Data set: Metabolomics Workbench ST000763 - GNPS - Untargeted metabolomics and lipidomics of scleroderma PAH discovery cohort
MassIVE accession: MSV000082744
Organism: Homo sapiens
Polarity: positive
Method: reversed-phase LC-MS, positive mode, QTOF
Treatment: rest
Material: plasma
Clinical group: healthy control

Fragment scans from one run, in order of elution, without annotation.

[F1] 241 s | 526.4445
[509.461,27],[509.397,27],[491.472,11],[491.438,34],[473.465,8],[473.432,36],[473.401,18],[453.243,10],[413.264,100],[375.255,14],[341.184,30],[327.193,27],[295.164,17],[283.255,10],[283.171,6],[133.081,14],[89.055,8],[88.113,73]

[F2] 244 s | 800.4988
[800.496,100],[782.567,4],[414.271,2],[413.267,2],[410.329,2],[409.321,2],[393.290,19],[392.287,32],[391.284,19],[280.164,2],[279.158,3],[262.153,1],[184.073,1],[168.036,1],[167.033,3],[150.027,3],[149.023,9],[59.063,4]

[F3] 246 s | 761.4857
[761.483,100],[744.456,12],[688.392,4],[219.174,86],[203.143,2],[179.106,4]

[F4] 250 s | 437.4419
[437.447,53],[420.330,4],[419.388,9],[396.289,5],[392.286,100],[391.285,17],[350.346,20],[350.211,4],[280.161,11],[279.161,6],[168.035,4],[167.035,15],[150.026,26],[149.023,66],[113.131,6],[88.113,75],[84.081,3],[71.088,3]

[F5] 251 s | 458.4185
[458.417,100],[441.390,2],[441.339,5],[441.320,5],[441.239,3],[423.383,4],[398.300,35],[398.271,5],[286.175,2],[173.042,6],[88.113,96]

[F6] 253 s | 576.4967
[576.493,92],[559.471,100],[541.461,13],[523.452,6],[447.345,4],[375.328,3],[305.249,2],[279.232,59],[261.223,3],[209.155,2],[137.133,2]

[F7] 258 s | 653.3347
[653.338,100],[617.439,1],[597.253,2],[594.443,3],[593.384,3],[470.445,2],[447.169,12],[413.265,5],[401.212,1],[391.105,3],[383.191,2],[369.190,1],[353.184,4],[339.174,3],[313.117,1],[263.159,1],[263.105,2],[189.028,1]

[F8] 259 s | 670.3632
[653.337,100],[635.533,3],[629.282,3],[611.421,21],[610.411,7],[597.280,5],[597.257,3],[487.424,13],[486.422,2],[447.170,33],[417.165,3],[391.104,6],[280.088,2],[279.100,2]

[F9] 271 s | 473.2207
[473.222,47],[417.159,100],[361.097,13],[305.035,6],[229.002,5],[210.991,4],[165.031,5],[147.117,4],[147.021,13]

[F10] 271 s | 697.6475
[679.509,13],[638.450,26],[638.432,33],[637.370,18],[637.307,26],[612.419,5],[582.557,18],[531.867,5],[514.460,32],[513.441,38],[512.437,9],[447.156,4],[414.273,10],[413.256,17],[360.323,100],[307.221,7],[289.274,7],[184.073,58]

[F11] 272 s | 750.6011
[413.266,100]

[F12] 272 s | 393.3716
[393.372,21],[281.164,13],[280.162,5],[280.151,2],[267.265,3],[263.156,4],[169.038,10],[168.038,11],[167.032,10],[151.028,56],[150.026,100],[149.023,96],[114.137,3],[113.132,3],[109.102,22],[71.087,6],[67.056,2],[57.075,4]

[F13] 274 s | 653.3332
[653.331,100],[636.419,2],[618.530,12],[618.500,4],[609.275,8],[608.332,4],[597.117,6],[590.527,2],[566.481,3],[566.457,6],[566.441,22],[526.472,6],[447.162,11],[413.260,10],[391.117,2],[189.033,7],[88.110,4],[83.049,2]

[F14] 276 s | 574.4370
[574.442,100],[557.461,11],[557.441,5],[557.330,39],[539.433,1],[521.442,3],[501.276,7],[501.252,4],[465.424,4],[417.160,1],[413.289,3],[102.127,24],[60.086,3]

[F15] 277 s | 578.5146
[578.508,60],[561.482,100],[543.473,26],[542.432,3],[525.464,13],[522.099,3],[507.454,2],[481.081,3],[465.036,3],[463.382,3],[449.356,3],[419.345,2],[321.274,2],[307.258,3],[281.244,2],[279.235,4],[263.237,7],[245.228,2]

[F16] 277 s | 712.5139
[694.362,95],[694.337,17],[649.467,8],[644.299,12],[644.287,8],[643.308,30],[643.273,11],[622.309,7],[621.306,100],[565.254,22],[185.072,4],[92.071,11],[90.111,4],[89.115,12],[88.114,49]

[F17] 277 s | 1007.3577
[1007.355,100],[951.336,4],[951.296,16],[951.265,3],[947.500,1],[947.339,1],[895.287,3],[895.230,44],[643.299,12],[622.321,13],[621.303,1],[565.253,3],[387.224,3],[387.202,1],[387.180,7],[386.393,7]

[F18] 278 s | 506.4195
[506.421,100],[489.310,22],[433.147,35],[377.186,20],[377.087,3],[116.139,2],[88.114,87]

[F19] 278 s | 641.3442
[641.345,19],[624.318,100],[623.314,5],[568.255,15],[567.251,6],[512.193,15],[511.191,11],[510.186,3],[456.130,3],[455.127,3]

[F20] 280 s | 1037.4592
[1037.451,51],[645.298,13],[644.302,4],[643.304,9],[638.334,2],[622.319,4],[621.309,100],[565.248,6],[509.194,16],[453.115,3],[417.162,19],[416.276,5],[416.253,3],[400.259,14],[400.238,3],[399.255,27],[335.174,5],[279.111,4]

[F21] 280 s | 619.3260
[509.188,36],[431.145,100]

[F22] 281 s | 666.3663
[666.366,100],[621.309,83],[565.245,8],[509.183,10],[453.122,2],[433.157,2]

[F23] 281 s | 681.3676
[681.373,10],[622.319,3],[621.308,100],[565.247,49],[509.184,37],[453.124,13],[397.061,3],[335.178,14],[279.115,9],[271.206,8],[223.052,6],[215.143,3]

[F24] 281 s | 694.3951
[694.398,100],[677.496,1],[621.309,10],[579.533,10],[565.250,1],[509.190,1],[184.072,1],[74.098,10]

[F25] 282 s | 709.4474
[707.154,6],[621.315,3],[89.116,27],[88.113,100]

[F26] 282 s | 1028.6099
[1028.612,16],[638.337,39],[621.310,100],[565.244,8],[509.187,4],[391.283,2]

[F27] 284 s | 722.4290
[722.426,100],[720.121,1],[621.309,29],[565.245,2],[509.185,2],[102.128,45],[60.083,1]

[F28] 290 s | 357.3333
[357.329,6],[340.351,22],[340.250,5],[339.328,100],[298.182,12],[267.267,18],[256.156,6],[249.260,3],[228.124,6],[127.086,4],[111.125,4],[109.099,4],[102.127,4],[97.105,4],[95.095,3],[95.088,3],[88.113,4],[57.074,7]

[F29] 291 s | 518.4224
[518.418,100],[501.411,2],[483.400,2],[460.420,2],[458.335,4],[458.277,2],[438.368,4],[434.214,1],[421.347,1],[415.125,2],[369.346,1],[323.220,2],[100.113,28],[88.114,6],[83.085,2]

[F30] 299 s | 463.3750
[463.374,100],[446.374,3],[446.115,11],[445.395,9],[445.373,12],[445.355,8],[445.341,8],[430.084,14],[428.314,2],[427.366,7],[342.024,10],[342.011,8],[338.336,4],[233.156,2],[177.094,7],[88.120,3],[73.077,2],[59.060,6]

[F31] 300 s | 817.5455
[817.545,100],[800.519,18],[757.528,1],[744.455,19],[713.484,2],[697.518,2],[688.393,36],[632.329,12],[582.351,6],[576.268,4],[526.289,9],[470.229,11],[364.185,4],[346.175,1],[308.126,2],[219.174,23],[179.106,9],[163.111,5]

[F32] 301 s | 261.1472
[160.036,88],[159.993,13],[159.041,3],[159.035,18],[159.029,7],[158.995,10],[141.002,23],[140.001,40],[116.987,9],[99.985,31],[98.974,100]

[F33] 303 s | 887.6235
[887.623,100],[829.630,1],[827.483,3],[699.545,6],[698.533,2],[698.509,2],[697.529,6],[697.505,7],[638.464,6],[638.440,9],[514.469,8],[455.325,1],[455.306,8],[184.072,1],[88.114,8]

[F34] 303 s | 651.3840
[651.381,100],[606.323,3],[419.239,10],[413.264,3],[363.172,28],[307.114,7],[307.099,1],[261.110,8],[261.097,3],[251.058,1],[251.042,5],[177.086,3],[159.079,5],[133.062,2]

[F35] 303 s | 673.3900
[673.397,22],[656.444,100],[548.013,26],[522.386,25],[387.296,44],[386.303,33],[282.201,9],[240.237,52],[184.074,76]

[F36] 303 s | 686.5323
[686.530,27],[676.546,7],[675.544,100],[645.290,2],[639.455,5],[638.452,27],[514.457,20],[474.472,3],[184.073,30]

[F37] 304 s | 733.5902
[733.593,20],[675.544,100],[184.073,26]

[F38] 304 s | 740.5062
[722.502,6],[699.541,9],[698.527,100],[697.524,95],[682.535,7],[681.481,16],[680.569,5],[680.529,5],[640.445,11],[639.457,27],[638.444,46],[616.401,8],[557.478,6],[515.478,8],[514.460,24],[350.344,24],[282.286,6],[88.113,42]

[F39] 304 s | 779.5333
[779.530,100],[776.483,4],[748.998,2],[748.499,4],[719.300,2],[697.526,78],[638.452,22],[514.455,11],[184.074,4]

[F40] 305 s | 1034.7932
[1034.792,79],[698.529,10],[697.526,100],[644.298,7],[643.278,3],[639.460,3],[638.456,15],[514.461,3],[414.266,3],[413.269,5]

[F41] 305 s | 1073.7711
[1073.775,85],[1042.783,46],[1011.413,6],[782.519,8],[698.539,19],[698.496,7],[697.535,100],[681.568,10],[675.542,5],[639.458,14],[638.464,12],[514.469,6],[514.456,2]

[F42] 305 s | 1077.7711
[1077.785,100],[1036.416,7],[1036.323,2],[896.271,2],[861.463,2],[699.540,4],[699.521,2],[698.558,5],[698.525,29],[697.525,83],[681.568,2],[645.305,2],[639.458,7],[638.464,11],[638.442,3],[514.463,4],[514.445,6],[456.314,2]

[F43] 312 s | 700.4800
[683.568,18],[683.528,8],[682.525,6],[678.510,10],[676.552,7],[641.460,11],[641.418,70],[602.537,7],[517.416,30],[495.436,20],[310.309,5],[184.072,100],[146.978,13],[124.997,4]

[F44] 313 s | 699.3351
[697.516,11],[675.522,75],[640.481,42],[640.457,42],[640.422,21],[184.069,100]

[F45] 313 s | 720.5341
[720.534,100],[691.505,2],[690.994,5],[681.419,1],[680.424,2],[654.408,1],[621.338,1],[518.491,6],[501.493,1],[500.484,6],[461.789,1],[280.263,1],[262.248,1],[185.073,1],[184.073,6]

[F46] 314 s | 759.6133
[759.608,21],[701.558,100],[184.073,24]

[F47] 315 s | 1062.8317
[1062.818,84],[724.543,10],[723.535,83],[702.560,11],[701.554,100],[699.547,3],[664.484,2],[664.461,11],[540.475,8],[184.072,14]

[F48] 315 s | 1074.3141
[1074.314,96],[724.542,49],[723.539,100],[665.471,7],[664.468,14],[540.475,6]

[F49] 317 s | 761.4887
[761.487,100],[744.454,23],[731.520,11],[723.538,19],[703.567,65],[703.530,5],[702.581,6],[702.555,10],[702.480,8],[688.402,30],[664.465,7],[632.334,28],[578.488,4],[540.474,5],[219.174,60],[186.082,5],[184.072,16],[179.108,3]

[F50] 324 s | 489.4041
[489.402,100],[472.313,15],[431.343,2],[377.134,5],[317.116,1],[139.116,2],[99.092,11],[59.063,15]

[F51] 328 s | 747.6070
[747.600,100],[743.549,2],[742.557,2],[729.584,3],[689.558,49],[683.473,1],[184.073,37]

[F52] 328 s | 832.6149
[815.444,5],[774.562,71],[752.519,7],[750.571,7],[750.538,6],[731.545,100],[730.540,21],[687.484,27],[647.457,18],[607.407,7],[606.419,9],[563.342,5],[550.354,11],[502.330,4],[450.295,5],[222.087,5],[185.075,4],[184.072,54]

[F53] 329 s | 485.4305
[485.433,100],[467.334,5],[88.116,1],[59.063,30]

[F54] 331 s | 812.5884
[794.599,3],[754.538,100],[752.515,10],[693.446,2],[627.522,11],[184.072,11]

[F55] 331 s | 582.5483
[582.546,100],[547.506,6],[547.489,2],[529.501,3],[529.479,5],[311.285,1],[283.260,14],[255.230,13],[227.206,1]

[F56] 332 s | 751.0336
[751.037,64],[741.594,14],[730.571,8],[726.558,8],[693.454,31],[692.493,9],[692.456,12],[691.481,100],[690.498,9],[690.470,25],[683.212,6],[569.475,4],[569.441,24],[567.496,64],[566.503,11],[566.479,22],[184.074,12],[146.984,5]

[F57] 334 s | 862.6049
[862.594,47],[845.559,7],[844.617,2],[818.533,4],[818.502,2],[804.552,100],[802.544,4],[627.396,2],[602.526,7],[538.523,2],[184.073,10]

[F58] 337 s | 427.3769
[397.763,9],[324.327,5],[319.196,39],[315.259,15],[315.245,7],[297.247,10],[205.155,2],[185.118,100],[165.090,8],[139.111,11],[121.101,8],[88.109,4],[71.086,3]

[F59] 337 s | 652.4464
[652.449,100],[635.382,36],[635.345,15],[621.294,9],[495.266,8],[203.172,2],[102.130,29],[101.111,2]

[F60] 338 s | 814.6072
[814.604,20],[756.552,100],[184.073,11]

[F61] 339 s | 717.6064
[699.578,24],[185.076,2],[184.073,100]

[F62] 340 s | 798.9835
[798.983,8],[780.556,16],[769.011,16],[739.526,12],[619.487,11],[615.476,14],[614.524,7],[391.282,100],[279.159,14],[184.073,43],[167.042,6],[149.021,21]

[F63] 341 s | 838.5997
[838.607,25],[780.554,100],[184.074,11]

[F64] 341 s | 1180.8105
[1180.809,100],[1149.783,8],[852.565,6],[803.550,13],[802.541,49],[781.563,8],[780.598,5],[780.555,77],[779.547,11],[778.534,27],[756.548,5],[756.528,4],[743.471,7],[726.567,10],[725.555,9],[725.531,4],[719.464,5],[666.453,4]

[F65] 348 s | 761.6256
[761.621,24],[703.574,100],[184.074,23]

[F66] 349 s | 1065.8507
[1065.846,29],[782.567,18],[726.528,2],[725.551,71],[704.589,4],[704.567,2],[703.627,2],[703.574,100],[666.479,14],[542.509,3],[184.072,14]

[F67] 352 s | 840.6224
[840.618,26],[782.568,100],[184.073,10]

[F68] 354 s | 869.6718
[782.567,100],[184.073,9]

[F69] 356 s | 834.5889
[834.589,100],[788.583,1],[776.577,1],[734.495,1],[733.559,5],[732.552,1],[690.511,1],[689.499,16],[688.494,1],[578.381,1],[186.078,1],[185.076,2],[184.073,16]

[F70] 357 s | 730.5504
[728.265,7],[712.584,16],[185.075,47],[184.072,100],[125.000,7],[86.098,3]

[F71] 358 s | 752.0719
[750.551,10],[732.550,11],[693.504,49],[692.498,100],[623.930,2],[623.898,3],[569.508,25],[568.505,75],[550.483,4],[549.482,7],[546.522,3],[528.499,3],[479.323,4],[478.324,7],[477.306,5],[476.311,9],[184.072,15],[146.984,2]

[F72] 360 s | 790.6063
[732.553,100],[649.517,3],[605.540,3],[404.387,8],[369.351,24],[184.074,16]

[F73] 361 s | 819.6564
[809.590,3],[809.561,3],[808.572,4],[807.566,5],[806.568,10],[732.552,100],[184.073,15]

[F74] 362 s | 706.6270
[704.338,2],[185.076,25],[184.073,100],[125.000,3]
